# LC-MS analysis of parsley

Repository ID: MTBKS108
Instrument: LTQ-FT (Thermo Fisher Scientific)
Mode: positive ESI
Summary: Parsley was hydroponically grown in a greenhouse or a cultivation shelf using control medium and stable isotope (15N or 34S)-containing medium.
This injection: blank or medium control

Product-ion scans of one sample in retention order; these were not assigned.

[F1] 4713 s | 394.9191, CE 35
348.2890=5
349.3389=3
353.2918=4
376.3446=12
377.2900=100

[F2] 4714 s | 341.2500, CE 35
314.3813=6
325.2783=100

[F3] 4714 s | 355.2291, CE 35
267.0828=13
313.0126=5
313.9055=16
331.6506=3
337.2997=100

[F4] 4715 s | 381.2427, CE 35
282.3359=5
341.9778=11
354.2882=5
364.3014=26
365.3846=100

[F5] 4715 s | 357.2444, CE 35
245.2088=8
263.2780=9
269.0736=4
315.7341=7
339.3494=100
348.1075=4

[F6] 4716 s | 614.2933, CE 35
256.1030=11
267.1622=5
276.9507=8
305.3444=5
307.3393=17
313.0806=6
330.1506=7
331.0796=5
339.3500=6
361.2216=5
378.4680=8
404.0457=8
424.3574=5
428.9228=8
472.2505=11
479.2548=5
483.6541=6
504.1713=5
537.4183=5
539.2081=17
550.1501=12
568.2356=16
569.7696=9
573.4440=8
574.2268=5
578.6590=11
582.0703=7
582.6781=5
588.3503=6
595.5898=100
596.5856=33
597.4255=11
599.0248=11
604.5997=15
608.6218=7
609.2839=7

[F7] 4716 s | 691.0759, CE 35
265.1738=8
314.0235=12
341.3438=11
345.2437=8
366.2335=13
389.0823=8
402.1247=6
412.4578=9
413.4620=11
425.2394=7
435.3068=14
449.3928=8
456.3093=19
524.8228=9
530.4739=8
561.2798=10
569.3540=7
604.4605=8
615.0545=9
615.6685=25
621.5018=18
627.4742=25
644.4318=33
645.2195=36
652.5401=22
655.3776=31
656.0120=11
656.6313=17
658.6057=17
667.7379=31
669.5737=16
670.7654=13
672.6373=40
673.4922=100
680.6958=19
682.6600=15

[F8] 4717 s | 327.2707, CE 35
129.0333=4
212.9306=4
214.1401=4
227.1738=3
228.1848=3
282.2872=6
299.3463=5
309.2872=28
310.2707=100
311.3359=3

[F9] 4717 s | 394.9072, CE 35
348.3994=5
349.4220=4
376.4221=21
377.3224=100

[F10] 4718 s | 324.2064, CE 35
212.1097=4
268.1797=100

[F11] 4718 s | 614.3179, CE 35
253.0911=7
288.0258=5
289.1949=6
311.3556=5
329.1952=6
331.2158=5
377.2979=7
394.3385=4
395.3624=15
415.3953=10
429.4226=10
469.1097=5
480.1195=7
483.2759=17
484.9633=8
501.2426=4
511.1334=4
513.6708=9
521.3257=11
525.5696=15
532.5871=8
538.1874=5
539.5239=6
550.3049=6
553.3969=11
559.1121=5
567.8185=19
577.7919=7
578.9100=10
581.2164=23
582.1397=7
587.0746=19
594.9318=6
596.3110=100
597.4005=15
605.9282=17

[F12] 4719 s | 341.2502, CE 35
109.0234=5
121.0049=6
135.1509=5
146.9714=3
161.1635=4
173.0527=3
175.0487=4
245.2549=3
306.2921=4
323.2762=100
324.3046=99
